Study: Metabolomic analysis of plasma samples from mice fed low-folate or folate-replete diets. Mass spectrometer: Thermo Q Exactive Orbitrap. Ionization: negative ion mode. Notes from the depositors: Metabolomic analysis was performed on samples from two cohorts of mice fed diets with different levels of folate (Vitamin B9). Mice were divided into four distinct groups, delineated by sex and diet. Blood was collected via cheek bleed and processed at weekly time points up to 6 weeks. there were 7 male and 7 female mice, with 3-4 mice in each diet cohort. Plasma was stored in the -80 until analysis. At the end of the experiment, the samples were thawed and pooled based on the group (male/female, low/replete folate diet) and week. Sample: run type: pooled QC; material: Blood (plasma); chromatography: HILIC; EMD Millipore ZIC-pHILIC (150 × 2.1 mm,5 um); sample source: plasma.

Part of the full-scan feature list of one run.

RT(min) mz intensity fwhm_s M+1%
6.38 354.108 4.8e4 11 -
6.38 305.083 2.1e4 8 -
6.38 156.054 1.9e4 13 -
6.38 139.015 1.8e4 48 -
6.40 139.052 1.2e5 17 -
6.40 265.058 1.1e5 19 -
6.40 392.127 8.5e4 16 -
6.40 188.037 5.1e4 18 -
6.40 162.078 4.5e4 14 -
6.40 299.069 4.3e4 13 -
6.40 380.130 4.1e4 12 -
6.40 303.998 3.9e4 17 -
6.40 414.109 3.7e4 19 -
6.40 166.062 3.3e4 11 -
6.40 484.994 3.2e4 16 -
6.40 172.062 2.8e4 210 -
6.40 347.004 2.6e4 14 -
6.40 94.993 2.1e4 42 -
6.40 421.010 1.8e4 13 -
6.40 151.077 1.7e4 6 -
6.40 260.130 1.6e4 25 -
6.40 262.145 1.5e4 6 -
6.42 411.091 1.2e5 244 -
6.42 140.987 6.2e4 17 -
6.42 437.016 5.7e4 19 -
6.42 303.001 4.9e4 18 -
6.42 399.987 4.9e4 18 -
6.42 216.831 4.6e4 270 -
6.42 379.044 4.0e4 20 -
6.42 142.067 3.6e4 19 -
6.42 281.032 3.1e4 18 -
6.42 406.001 2.3e4 13 -
6.42 371.023 2.2e4 13 -
6.42 451.137 2.2e4 11 -
6.42 562.973 2.2e4 13 -
6.42 142.999 2.0e4 17 -
6.42 194.051 2.0e4 12 -
6.42 441.873 1.7e4 8 -
6.44 116.051 9.0e4 17 -
6.44 241.039 5.4e4 19 -
